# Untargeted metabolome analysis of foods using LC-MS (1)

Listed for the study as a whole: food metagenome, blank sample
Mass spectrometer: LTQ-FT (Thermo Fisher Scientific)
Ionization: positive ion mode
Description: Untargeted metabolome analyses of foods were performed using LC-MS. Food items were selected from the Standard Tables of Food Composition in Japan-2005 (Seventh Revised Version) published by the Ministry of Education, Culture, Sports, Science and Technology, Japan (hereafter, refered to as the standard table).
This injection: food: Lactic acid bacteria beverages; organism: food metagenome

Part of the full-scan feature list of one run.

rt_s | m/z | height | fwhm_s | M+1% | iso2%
2408 | 724.375 | 1.7e4 | 44 | - | -
2408 | 561.701 | 1.3e4 | 33 | - | -
2412 | 892.790 | 4.4e4 | 19 | - | -
2412 | 718.359 | 4.2e4 | 92 | 42 | -
2412 | 636.646 | 3.0e4 | 24 | 123 | -
2412 | 731.346 | 1.7e4 | 24 | - | -
2418 | 321.148 | 6.4e4 | 19 | - | -
2418 | 621.015 | 4.5e4 | 34 | - | -
2418 | 871.378 | 4.2e4 | 19 | - | -
2418 | 893.453 | 2.3e4 | 29 | - | -
2418 | 860.403 | 1.4e4 | 19 | 141 | -
2418 | 681.812 | 1.2e4 | 19 | 74 | -
2422 | 663.844 | 5.6e4 | 14 | - | -
2422 | 635.340 | 5.0e4 | 39 | 32 | -
2422 | 838.080 | 4.3e4 | 83 | - | -
2422 | 810.435 | 2.4e4 | 14 | - | -
2427 | 891.932 | 8.8e4 | 19 | - | -
2427 | 620.789 | 8.1e4 | 19 | - | -
2427 | 695.640 | 3.3e4 | 29 | - | -
2427 | 931.908 | 2.5e4 | 43 | - | -
2427 | 657.323 | 2.0e4 | 38 | - | -
2427 | 580.301 | 1.6e4 | 19 | - | -
2427 | 759.729 | 9.2e3 | 29 | - | -
2427 | 172.169 | 5.6e3 | 47 | - | -
2432 | 449.249 | 7.0e4 | 20 | - | -
2432 | 1128.555 | 3.5e4 | 39 | - | -
2432 | 806.723 | 3.2e4 | 53 | 81 | -
2432 | 724.354 | 1.1e4 | 32 | - | -
2432 | 847.067 | 8.7e3 | 29 | - | -
2432 | 385.091 | 7.6e3 | 53 | - | -
2437 | 807.051 | 2.3e4 | 39 | 94 | -
2437 | 325.212 | 8.0e3 | 43 | - | -
2437 | 520.712 | 7.9e3 | 68 | - | -
2442 | 789.850 | 7.3e4 | 24 | 38 | -
2442 | 584.818 | 5.1e4 | 14 | - | -
2442 | 934.917 | 3.4e4 | 19 | - | -
2442 | 519.210 | 2.2e4 | 107 | - | -
2446 | 1128.048 | 2.5e4 | 33 | 63 | -
2446 | 768.972 | 1.7e4 | 28 | - | -
2446 | 612.644 | 1.6e4 | 52 | - | -
2446 | 955.451 | 1.3e4 | 34 | - | -
2450 | 672.341 | 2.1e4 | 19 | - | -
2455 | 645.687 | 5.8e4 | 19 | - | -
2455 | 227.081 | 2.9e4 | 30 | - | -
2455 | 963.939 | 2.6e4 | 19 | - | -
2461 | 392.287 | 1.1e4 | 73 | - | -
2466 | 684.822 | 8.1e4 | 21 | - | -
2466 | 793.414 | 7.7e4 | 50 | 89 | -
2466 | 874.446 | 1.3e4 | 30 | - | -
2466 | 446.736 | 7.6e3 | 44 | - | -
2471 | 854.396 | 5.1e4 | 15 | - | -
2471 | 324.207 | 3.0e4 | 334 | - | -
2476 | 625.062 | 1.9e4 | 31 | - | -
2476 | 562.511 | 1.2e4 | 51 | - | -
2480 | 561.194 | 4.1e4 | 40 | - | -
2480 | 562.070 | 4.1e4 | 35 | - | -
2480 | 962.236 | 4.0e4 | 40 | - | -
2480 | 967.417 | 4.0e4 | 60 | - | -
2480 | 964.822 | 3.9e4 | 60 | - | -
2480 | 1127.617 | 3.2e4 | 36 | - | -
2480 | 560.318 | 2.5e4 | 101 | - | -
2480 | 561.631 | 1.5e4 | 40 | - | -
2484 | 750.202 | 4.2e4 | 21 | - | -
2484 | 517.714 | 3.8e4 | 35 | - | -
2484 | 1120.602 | 3.3e4 | 59 | - | -
2484 | 518.461 | 2.6e4 | 35 | - | -
2484 | 563.832 | 2.6e4 | 135 | - | -
2484 | 677.019 | 2.5e4 | 69 | - | -
2484 | 1178.542 | 2.5e4 | 40 | - | -
2484 | 610.565 | 2.3e4 | 40 | - | -
2484 | 1380.921 | 2.1e4 | 50 | - | -
2484 | 613.693 | 2.1e4 | 64 | - | -
2484 | 979.472 | 1.6e4 | 53 | - | -
2488 | 614.315 | 6.2e4 | 30 | 29 | -
2488 | 978.492 | 1.7e4 | 30 | - | -
2488 | 518.835 | 1.6e4 | 58 | - | -
2488 | 460.334 | 1.5e4 | 65 | - | -
2492 | 806.478 | 5.6e4 | 16 | - | -
2492 | 834.428 | 2.1e4 | 40 | - | -
2492 | 806.977 | 2.1e4 | 20 | - | -
2496 | 1101.592 | 2.7e4 | 18 | - | -
2501 | 459.260 | 6.4e4 | 27 | 23 | -
2501 | 770.399 | 5.2e4 | 15 | - | -
2501 | 886.459 | 3.8e4 | 39 | - | -
2501 | 770.730 | 3.6e4 | 19 | - | -
2506 | 857.430 | 3.7e4 | 100 | 54 | -
2506 | 925.132 | 3.0e4 | 29 | 106 | -
2506 | 898.790 | 2.4e4 | 19 | - | -
2506 | 614.737 | 2.2e4 | 66 | - | -
2511 | 898.294 | 4.9e4 | 19 | - | -
2511 | 898.458 | 4.8e4 | 29 | - | -
2511 | 843.091 | 3.6e4 | 73 | - | -
2511 | 924.455 | 2.6e4 | 33 | - | -
2515 | 871.281 | 3.9e4 | 28 | 93 | -
2515 | 1097.539 | 2.0e4 | 18 | - | -
2515 | 895.454 | 1.9e4 | 23 | - | -
2520 | 553.334 | 5.4e4 | 42 | - | -
2520 | 871.447 | 4.0e4 | 38 | - | -
2520 | 735.058 | 4.0e4 | 14 | 124 | -
2520 | 871.793 | 2.5e4 | 28 | - | -
2524 | 651.837 | 4.4e4 | 19 | 63 | -
2524 | 752.381 | 3.8e4 | 33 | - | -
2524 | 844.274 | 3.2e4 | 24 | 88 | -
2524 | 885.949 | 2.4e4 | 29 | - | -
2524 | 844.109 | 2.1e4 | 24 | 155 | -
2524 | 1066.520 | 8.1e3 | 38 | - | -
2529 | 848.450 | 2.1e4 | 32 | - | -
2529 | 1015.229 | 2.0e4 | 28 | - | -
2529 | 878.289 | 1.7e4 | 19 | - | -
2529 | 675.743 | 1.5e4 | 38 | - | -
2529 | 520.713 | 9.3e3 | 28 | - | -
2534 | 356.183 | 5.6e4 | 19 | - | -
2534 | 872.890 | 5.3e4 | 19 | - | -
2534 | 1015.988 | 5.3e4 | 28 | 114 | -
2534 | 453.738 | 4.4e4 | 15 | - | -
2534 | 875.463 | 1.7e4 | 28 | - | -
2534 | 974.473 | 1.4e4 | 42 | - | -
2534 | 242.034 | 5.3e3 | 37 | - | -
2539 | 1098.070 | 8.3e4 | 14 | - | -
2539 | 751.064 | 4.3e4 | 37 | 164 | -
2539 | 856.928 | 3.4e4 | 65 | - | -
2539 | 987.470 | 2.8e4 | 33 | - | -
2539 | 821.276 | 2.6e4 | 42 | - | -
2539 | 974.731 | 2.6e4 | 32 | - | -
2539 | 817.434 | 2.4e4 | 28 | - | -
2539 | 975.469 | 2.3e4 | 23 | - | -
2539 | 795.048 | 2.2e4 | 71 | - | -
2539 | 812.417 | 1.8e4 | 23 | - | -
2544 | 1007.956 | 8.2e4 | 18 | 110 | -
2544 | 1430.689 | 5.4e4 | 18 | - | -
2544 | 870.779 | 3.4e4 | 33 | 79 | -
2548 | 955.046 | 4.1e4 | 18 | - | -
2548 | 980.503 | 2.4e4 | 28 | - | -
2548 | 794.690 | 1.6e4 | 56 | - | -
2548 | 795.362 | 1.1e4 | 46 | - | -
2552 | 934.457 | 3.5e4 | 32 | - | -
2552 | 266.232 | 7.5e3 | 85 | - | -
2557 | 964.996 | 4.5e4 | 28 | 60 | -
2557 | 675.751 | 1.4e4 | 33 | - | -
2562 | 447.572 | 6.2e4 | 19 | - | -
2562 | 728.880 | 4.9e4 | 14 | 70 | -
2562 | 816.948 | 3.2e4 | 19 | - | -
2562 | 748.637 | 1.9e4 | 89 | - | -
2566 | 778.919 | 3.7e4 | 19 | - | -
2566 | 893.943 | 2.8e4 | 29 | - | -
2566 | 932.489 | 2.6e4 | 19 | - | -
2566 | 341.087 | 1.5e4 | 37 | - | -
2571 | 752.922 | 4.6e4 | 33 | 85 | -
2576 | 570.813 | 4.2e4 | 24 | - | -
2581 | 926.931 | 5.9e4 | 19 | 81 | -
2581 | 897.969 | 4.9e4 | 20 | 121 | -
2581 | 838.395 | 2.5e4 | 34 | - | -
2581 | 673.218 | 1.6e4 | 34 | - | -
2586 | 959.663 | 2.6e4 | 53 | - | -
2591 | 607.623 | 7.5e4 | 19 | - | -
2591 | 910.427 | 7.0e4 | 24 | - | -
2591 | 902.940 | 6.4e4 | 19 | - | -
2591 | 894.457 | 5.8e4 | 39 | - | -
2591 | 930.627 | 5.8e4 | 29 | - | -
2591 | 964.830 | 3.3e4 | 66 | - | -
2591 | 1073.503 | 2.5e4 | 29 | - | -
2591 | 1122.361 | 1.8e4 | 49 | - | -
2595 | 838.896 | 1.9e4 | 29 | - | -
2600 | 613.694 | 1.4e4 | 53 | - | -
2605 | 764.366 | 6.4e4 | 38 | 48 | -
2605 | 194.081 | 4.6e4 | 24 | - | -
2605 | 861.940 | 3.4e4 | 29 | 94 | -
2605 | 786.025 | 1.3e4 | 19 | - | -
2610 | 845.906 | 7.8e4 | 19 | 102 | -
2610 | 518.833 | 9.8e3 | 63 | - | -
2615 | 780.367 | 7.4e4 | 19 | 136 | -
2615 | 394.221 | 5.1e4 | 47 | 40 | -
2615 | 861.031 | 3.9e4 | 19 | - | -
2615 | 548.319 | 3.6e4 | 18 | - | -
2615 | 786.433 | 2.5e4 | 24 | - | -
2615 | 614.735 | 2.3e4 | 58 | - | -
2615 | 1124.118 | 2.2e4 | 33 | - | -
2615 | 266.232 | 1.0e4 | 24 | - | -
2619 | 977.530 | 6.6e4 | 28 | - | -
2619 | 789.368 | 5.4e4 | 37 | 56 | -
2619 | 1184.576 | 2.9e4 | 32 | - | -
2619 | 516.972 | 2.2e4 | 100 | - | -
2624 | 789.714 | 8.7e4 | 37 | 80 | -
2624 | 560.632 | 6.5e4 | 23 | 91 | -
2624 | 1001.530 | 6.0e4 | 28 | - | -
2624 | 1000.547 | 4.7e4 | 28 | - | -
2624 | 757.368 | 4.2e4 | 18 | - | -
2624 | 1016.511 | 3.8e4 | 28 | - | -
2624 | 653.363 | 3.7e4 | 23 | - | -
2624 | 560.319 | 2.3e4 | 91 | - | -
2624 | 842.455 | 2.0e4 | 28 | - | -
2629 | 933.420 | 3.0e4 | 24 | - | -
2629 | 838.019 | 2.8e4 | 28 | - | -
2629 | 508.760 | 1.8e4 | 18 | - | -
2633 | 1033.538 | 2.5e4 | 33 | - | -
2633 | 610.571 | 1.7e4 | 35 | - | -
2633 | 646.105 | 1.6e4 | 19 | - | -
2638 | 964.814 | 3.3e4 | 133 | - | -
2638 | 967.403 | 2.1e4 | 91 | - | -
2638 | 884.218 | 1.0e4 | 29 | - | -
2643 | 726.349 | 8.8e4 | 20 | - | -
2648 | 729.398 | 1.5e4 | 20 | - | -
2653 | 879.079 | 8.6e4 | 30 | 125 | -
2653 | 1318.108 | 4.0e4 | 34 | 103 | -
2653 | 731.894 | 3.3e4 | 20 | - | -
2658 | 1228.060 | 7.2e4 | 15 | - | -
2658 | 819.042 | 6.1e4 | 15 | - | -
2658 | 731.642 | 3.5e4 | 29 | - | -
2658 | 765.386 | 2.3e4 | 25 | - | -
2658 | 1124.112 | 1.6e4 | 43 | - | -
2658 | 517.273 | 1.2e4 | 58 | - | -
2663 | 204.123 | 3.3e4 | 24 | - | -
2663 | 566.626 | 1.8e4 | 19 | - | -
2663 | 559.883 | 8.3e3 | 57 | - | -
2668 | 959.665 | 2.5e4 | 39 | - | -
2668 | 517.715 | 2.4e4 | 19 | - | -
2668 | 249.206 | 1.7e4 | 427 | - | -
2668 | 859.927 | 1.5e4 | 33 | - | -
2672 | 618.309 | 2.7e4 | 23 | - | -
2672 | 563.835 | 1.3e4 | 43 | - | -
2677 | 857.947 | 2.0e4 | 64 | 58 | -
2677 | 566.956 | 9.5e3 | 28 | - | -
2677 | 278.159 | 7.4e3 | 68 | - | -
2681 | 902.405 | 7.8e4 | 28 | 94 | -
2681 | 792.667 | 3.4e4 | 33 | - | -
2681 | 792.921 | 2.7e4 | 38 | - | -
2681 | 992.002 | 2.3e4 | 35 | - | -
2686 | 726.123 | 5.1e4 | 14 | - | -
2686 | 793.416 | 1.2e4 | 29 | - | -
2686 | 671.957 | 9.0e3 | 53 | - | -
2691 | 824.940 | 8.2e4 | 44 | 81 | -
2691 | 825.189 | 8.0e4 | 44 | - | -
2691 | 821.442 | 5.4e4 | 29 | - | -
2691 | 824.689 | 4.3e4 | 40 | 75 | -
2691 | 853.449 | 2.8e4 | 49 | 76 | -
2691 | 865.703 | 2.7e4 | 39 | - | -
2691 | 853.199 | 1.6e4 | 30 | - | -
2696 | 853.702 | 4.8e4 | 30 | - | -
2696 | 685.861 | 3.8e4 | 21 | - | -
2701 | 598.801 | 5.4e4 | 25 | - | -
2701 | 951.494 | 3.0e4 | 30 | - | -
2707 | 910.729 | 8.6e4 | 39 | - | -
2707 | 911.232 | 4.7e4 | 44 | - | -
2707 | 910.229 | 3.8e4 | 30 | - | -
2707 | 951.235 | 2.3e4 | 30 | - | -
2707 | 533.254 | 2.0e4 | 21 | - | -
2707 | 677.016 | 2.0e4 | 92 | - | -
2711 | 703.631 | 4.4e4 | 20 | - | -
2716 | 324.208 | 3.4e4 | 107 | - | -
2716 | 640.371 | 3.2e4 | 30 | - | -
2726 | 1124.120 | 3.6e4 | 33 | - | -
2730 | 562.071 | 7.0e4 | 68 | - | -
2730 | 562.951 | 5.6e4 | 49 | - | -
2730 | 516.971 | 5.2e4 | 98 | - | -
2730 | 612.642 | 5.2e4 | 39 | - | -
2730 | 563.834 | 5.1e4 | 55 | - | -
2730 | 519.209 | 4.8e4 | 78 | - | -
2730 | 959.681 | 4.6e4 | 50 | - | -
2730 | 673.214 | 4.3e4 | 48 | - | -
2730 | 748.642 | 3.4e4 | 43 | - | -
2730 | 518.090 | 2.5e4 | 28 | - | -
2734 | 964.830 | 5.5e4 | 48 | - | -
2734 | 198.185 | 2.0e4 | 115 | - | -
2739 | 962.228 | 4.7e4 | 31 | - | -
2744 | 911.486 | 4.9e4 | 15 | - | -
2760 | 186.112 | 6.0e4 | 21 | - | -
2760 | 967.411 | 4.3e4 | 74 | - | -
2765 | 725.382 | 7.5e4 | 21 | - | -
2765 | 725.586 | 6.2e4 | 31 | - | -
2770 | 857.454 | 4.1e4 | 28 | - | -
2770 | 610.560 | 2.6e4 | 102 | - | -
2775 | 939.233 | 5.2e4 | 43 | - | -
2784 | 674.352 | 7.5e4 | 18 | 64 | -
2784 | 570.969 | 3.9e4 | 18 | - | -
2789 | 509.276 | 8.6e4 | 43 | 60 | -
2793 | 961.256 | 5.4e4 | 38 | - | -
2798 | 677.020 | 3.4e4 | 165 | - | -
2804 | 1018.557 | 5.6e4 | 47 | - | -
2809 | 931.528 | 8.5e4 | 38 | - | -
2809 | 647.316 | 4.7e4 | 33 | - | -
2814 | 889.224 | 3.8e4 | 24 | - | -
2814 | 102.091 | 1.5e4 | 65 | - | -
2818 | 755.884 | 8.1e4 | 18 | - | -
2818 | 1055.051 | 6.9e4 | 13 | - | -
2822 | 939.498 | 5.8e4 | 37 | - | -
2827 | 962.238 | 5.8e4 | 193 | - | -
2827 | 562.950 | 5.6e4 | 111 | - | -
2827 | 614.738 | 5.0e4 | 171 | - | -
2831 | 843.092 | 6.8e4 | 188 | - | -
2831 | 519.209 | 6.3e4 | 96 | - | -
2831 | 662.344 | 5.9e4 | 18 | - | -
2831 | 1013.068 | 5.6e4 | 28 | - | -
2831 | 959.673 | 5.3e4 | 52 | - | -
2831 | 1246.985 | 5.2e4 | 37 | - | -
2831 | 561.190 | 4.6e4 | 61 | - | -
2831 | 560.319 | 3.8e4 | 140 | - | -
2836 | 750.200 | 4.9e4 | 182 | - | -
2840 | 518.461 | 3.5e4 | 84 | - | -
2840 | 675.751 | 3.1e4 | 140 | - | -
2845 | 906.993 | 3.7e4 | 37 | - | -
2845 | 675.848 | 2.3e4 | 58 | - | -
2850 | 613.779 | 6.4e4 | 121 | - | -
2850 | 1068.317 | 3.4e4 | 28 | - | -
2854 | 940.484 | 8.3e4 | 29 | - | -
2854 | 964.819 | 6.2e4 | 34 | - | -
2854 | 989.014 | 6.1e4 | 19 | - | -
2854 | 517.714 | 4.9e4 | 156 | - | -
2859 | 940.689 | 8.8e4 | 24 | - | -
2859 | 767.750 | 6.8e4 | 28 | 147 | -
2859 | 1118.583 | 6.5e4 | 39 | - | -
2859 | 941.085 | 6.2e4 | 19 | - | -
2859 | 516.972 | 4.4e4 | 85 | - | -
2859 | 1120.602 | 4.1e4 | 95 | - | -
2868 | 578.808 | 5.5e4 | 20 | 65 | -
2874 | 947.246 | 4.0e4 | 30 | - | -
2879 | 947.007 | 3.6e4 | 26 | - | -
2884 | 1004.557 | 4.6e4 | 36 | - | -
2884 | 591.342 | 4.2e4 | 26 | 78 | -
2884 | 636.340 | 1.9e4 | 61 | - | -
2889 | 750.385 | 8.2e4 | 21 | 86 | -
2889 | 1042.554 | 7.6e4 | 26 | - | -
2899 | 851.849 | 5.5e4 | 36 | - | -
2899 | 851.451 | 4.8e4 | 26 | - | -
2899 | 852.051 | 3.1e4 | 31 | - | -
2899 | 307.081 | 2.5e4 | 21 | - | -
2905 | 391.284 | 4.0e4 | 1640 | - | -
2905 | 598.330 | 3.3e4 | 31 | - | -
2905 | 748.636 | 2.6e4 | 36 | - | -
2905 | 851.240 | 1.8e4 | 31 | - | -
2910 | 727.372 | 8.1e4 | 26 | 75 | -
2910 | 788.344 | 2.3e4 | 25 | 101 | -
2915 | 645.697 | 4.1e4 | 21 | 120 | -
2930 | 909.000 | 2.5e4 | 35 | - | -
2930 | 481.128 | 1.7e4 | 58 | - | -
2935 | 636.854 | 5.2e4 | 20 | 105 | -
2935 | 821.944 | 5.1e4 | 19 | - | -
2935 | 1259.702 | 4.9e4 | 19 | - | -
2935 | 610.563 | 2.2e4 | 77 | - | -
2945 | 1096.563 | 2.4e4 | 28 | - | -
2958 | 1020.795 | 5.0e4 | 19 | - | -
2958 | 674.484 | 1.5e4 | 33 | - | -
2963 | 1021.049 | 4.9e4 | 30 | - | -
2963 | 948.527 | 1.9e4 | 44 | - | -
2968 | 1021.546 | 3.0e4 | 41 | - | -
2978 | 809.966 | 5.5e4 | 29 | 87 | -
2978 | 1380.960 | 2.7e4 | 63 | - | -
2983 | 839.158 | 1.9e4 | 41 | - | -
2983 | 198.185 | 1.7e4 | 230 | - | -
2988 | 725.422 | 7.0e4 | 16 | - | -
2988 | 1123.848 | 6.4e4 | 22 | - | -
2988 | 1166.643 | 6.4e4 | 25 | 117 | -
2988 | 964.821 | 5.5e4 | 45 | - | -
2988 | 562.950 | 5.5e4 | 75 | - | -
2988 | 1044.092 | 5.4e4 | 20 | - | -
2988 | 962.241 | 4.2e4 | 42 | - | -
2988 | 750.201 | 4.0e4 | 46 | - | -
2988 | 1120.602 | 3.4e4 | 52 | - | -
2988 | 907.501 | 2.6e4 | 16 | - | -
2988 | 677.019 | 2.6e4 | 68 | - | -
2988 | 520.715 | 2.6e4 | 22 | - | -
2988 | 1122.346 | 2.5e4 | 89 | - | -
2992 | 778.094 | 8.4e4 | 36 | 110 | -
2992 | 1124.112 | 8.2e4 | 30 | - | -
2992 | 705.869 | 5.0e4 | 15 | - | -
2992 | 747.089 | 2.6e4 | 33 | - | -
2995 | 325.112 | 1.5e4 | 160 | - | -
3009 | 967.436 | 2.1e4 | 56 | - | -
3020 | 931.767 | 7.5e4 | 22 | - | -
3031 | 686.817 | 4.6e4 | 34 | 60 | -
3031 | 1040.903 | 2.6e4 | 33 | - | -
3031 | 1081.624 | 2.2e4 | 22 | - | -
3031 | 959.654 | 2.0e4 | 42 | - | -
3036 | 964.833 | 2.4e4 | 52 | - | -
3036 | 721.088 | 2.1e4 | 21 | 99 | -
3036 | 676.354 | 8.5e3 | 34 | - | -
3036 | 1027.021 | 6.6e3 | 32 | - | -
3042 | 685.429 | 8.7e4 | 20 | 38 | -
3042 | 588.670 | 6.4e4 | 15 | - | -
3042 | 1030.781 | 5.1e4 | 15 | - | -
3042 | 1030.526 | 4.8e4 | 18 | - | -
3042 | 1094.577 | 4.0e4 | 28 | - | -
3042 | 820.678 | 3.8e4 | 24 | 62 | -
3042 | 1021.306 | 3.0e4 | 26 | - | -
3042 | 1021.057 | 2.6e4 | 28 | 143 | -
3042 | 1026.792 | 2.5e4 | 18 | - | -
3046 | 820.931 | 3.7e4 | 32 | - | -
3046 | 821.437 | 1.8e4 | 18 | - | -
3046 | 297.117 | 8.9e3 | 33 | - | -
3051 | 830.457 | 2.7e4 | 16 | - | -
3055 | 392.286 | 1.1e4 | 141 | - | -
3058 | 968.853 | 3.7e4 | 16 | - | -
3058 | 969.194 | 2.9e4 | 16 | 103 | -
3058 | 997.526 | 1.7e4 | 16 | - | -
3062 | 781.430 | 4.3e4 | 17 | - | -
3062 | 629.326 | 2.8e4 | 17 | 52 | -
3067 | 754.412 | 5.5e4 | 22 | 131 | -
3067 | 1140.130 | 1.9e4 | 30 | - | -
3070 | 1132.113 | 6.0e4 | 22 | - | -
3070 | 996.878 | 3.1e4 | 18 | - | -
3070 | 931.520 | 2.7e4 | 28 | 146 | -
